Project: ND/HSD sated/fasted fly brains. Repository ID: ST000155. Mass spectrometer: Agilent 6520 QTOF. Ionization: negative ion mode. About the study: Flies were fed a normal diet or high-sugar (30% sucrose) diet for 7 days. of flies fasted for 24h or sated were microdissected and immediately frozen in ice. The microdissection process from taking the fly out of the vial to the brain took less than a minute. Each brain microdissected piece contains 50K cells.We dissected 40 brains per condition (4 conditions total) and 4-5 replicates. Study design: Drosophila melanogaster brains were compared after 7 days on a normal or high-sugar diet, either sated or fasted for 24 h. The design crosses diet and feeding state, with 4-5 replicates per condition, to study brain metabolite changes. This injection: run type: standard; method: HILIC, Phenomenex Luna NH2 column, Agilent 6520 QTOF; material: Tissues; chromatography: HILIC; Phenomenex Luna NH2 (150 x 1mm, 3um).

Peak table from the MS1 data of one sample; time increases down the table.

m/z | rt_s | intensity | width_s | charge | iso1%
260.915 | 913 | 5.8e2 | 9 | - | -
287.912 | 914 | 1.1e3 | 37 | - | -
173.078 | 914 | 6.8e2 | 14 | - | -
283.263 | 916 | 8.7e2 | 22 | - | -
249.030 | 916 | 8.5e2 | 15 | - | -
171.140 | 917 | 7.7e2 | 9 | - | -
134.972 | 917 | 7.0e2 | 45 | - | -
152.932 | 917 | 6.2e2 | 20 | - | -
312.898 | 918 | 9.5e2 | 14 | - | -
268.897 | 920 | 7.6e2 | 29 | - | -
120.040 | 920 | 5.5e2 | 9 | - | -
290.909 | 920 | 5.4e2 | 11 | - | -
691.975 | 921 | 1.3e3 | 17 | - | -
247.041 | 921 | 1.3e3 | 23 | - | -
212.911 | 921 | 1.2e3 | 32 | - | -
173.077 | 921 | 7.3e2 | 54 | - | -
176.928 | 922 | 5.3e2 | 14 | - | -
121.029 | 923 | 1.3e3 | 78 | - | -
171.138 | 924 | 9.9e2 | 109 | - | -
365.885 | 924 | 6.8e2 | 7 | - | -
134.970 | 924 | 5.6e2 | 15 | - | -
293.888 | 925 | 1.3e3 | 15 | - | -
199.169 | 926 | 8.0e2 | 11 | - | -
312.903 | 927 | 7.3e2 | 6 | - | -
235.922 | 927 | 5.4e2 | 5 | - | -
216.999 | 929 | 8.6e2 | 11 | - | -
134.972 | 930 | 6.3e2 | 10 | - | -
380.905 | 930 | 6.0e2 | 20 | - | -
983.995 | 931 | 6.6e2 | 21 | - | -
290.905 | 931 | 6.4e2 | 12 | - | -
257.922 | 931 | 5.8e2 | 13 | - | -
958.974 | 931 | 5.6e2 | 68 | - | -
217.002 | 932 | 7.6e2 | 24 | - | -
289.908 | 932 | 5.9e2 | 7 | - | -
194.901 | 933 | 6.9e2 | 7 | - | -
192.954 | 934 | 7.1e2 | 8 | - | -
313.926 | 934 | 6.2e2 | 14 | - | -
196.905 | 935 | 1.2e3 | 50 | - | -
474.838 | 935 | 6.0e2 | 20 | - | -
346.877 | 936 | 6.2e2 | 48 | - | -
397.860 | 936 | 5.6e2 | 5 | - | -
165.023 | 936 | 5.5e2 | 6 | - | -
337.897 | 937 | 9.8e2 | 25 | - | -
140.937 | 937 | 5.8e2 | 55 | - | -
235.178 | 938 | 7.2e2 | 9 | - | -
285.102 | 939 | 5.6e2 | 12 | - | -
372.863 | 939 | 5.4e2 | 21 | - | -
365.887 | 941 | 7.5e2 | 23 | - | -
1002.922 | 942 | 1.3e3 | 83 | - | -
152.931 | 942 | 7.7e2 | 17 | - | -
137.937 | 942 | 7.5e2 | 33 | - | -
134.974 | 942 | 6.1e2 | 6 | - | -
444.862 | 943 | 6.4e2 | 14 | - | -
338.891 | 943 | 6.1e2 | 6 | - | -
192.952 | 943 | 5.6e2 | 15 | - | -
254.960 | 943 | 5.4e2 | 9 | - | -
220.887 | 944 | 1.0e3 | 56 | - | -
247.044 | 944 | 9.9e2 | 23 | - | -
174.056 | 944 | 6.9e2 | 17 | - | -
165.019 | 944 | 6.6e2 | 9 | - | -
190.899 | 944 | 5.5e2 | 23 | - | -
311.902 | 945 | 1.0e3 | 52 | - | -
337.900 | 945 | 8.3e2 | 11 | - | -
412.823 | 945 | 7.9e2 | 47 | - | -
156.987 | 945 | 6.9e2 | 5 | - | -
290.906 | 945 | 6.7e2 | 10 | - | -
254.872 | 947 | 5.8e2 | 8 | - | -
193.053 | 947 | 5.8e2 | 13 | - | -
194.939 | 948 | 1.3e3 | 21 | - | -
325.020 | 948 | 7.0e2 | 6 | - | -
176.978 | 949 | 8.0e2 | 12 | - | -
134.970 | 949 | 6.3e2 | 14 | - | -
259.919 | 949 | 5.9e2 | 24 | - | -
257.921 | 950 | 8.4e2 | 10 | - | -
289.909 | 950 | 6.6e2 | 15 | - | -
371.868 | 950 | 6.0e2 | 14 | - | -
430.832 | 950 | 5.8e2 | 10 | - | -
176.048 | 951 | 7.4e2 | 9 | - | -
253.022 | 951 | 5.8e2 | 10 | - | -
176.043 | 952 | 7.7e2 | 9 | - | -
325.017 | 953 | 9.4e2 | 47 | - | -
354.851 | 953 | 6.5e2 | 21 | - | -
579.006 | 953 | 5.8e2 | 5 | - | -
257.925 | 954 | 7.5e2 | 31 | - | -
208.071 | 954 | 7.1e2 | 37 | - | -
562.034 | 956 | 1.3e3 | 15 | - | -
171.136 | 956 | 7.5e2 | 8 | - | -
152.930 | 956 | 7.4e2 | 9 | - | -
235.180 | 956 | 7.4e2 | 49 | - | -
338.896 | 957 | 6.5e2 | 68 | - | -
312.898 | 958 | 9.7e2 | 29 | - | -
208.067 | 958 | 5.9e2 | 10 | - | -
294.890 | 960 | 1.2e3 | 5 | - | -
290.905 | 961 | 8.2e2 | 14 | - | -
289.910 | 961 | 7.6e2 | 5 | - | -
194.936 | 962 | 1.3e3 | 20 | - | -
156.983 | 962 | 6.8e2 | 13 | - | -
138.938 | 963 | 1.3e3 | 10 | - | -
270.930 | 963 | 6.4e2 | 13 | - | -
691.978 | 964 | 1.4e3 | 7 | - | -
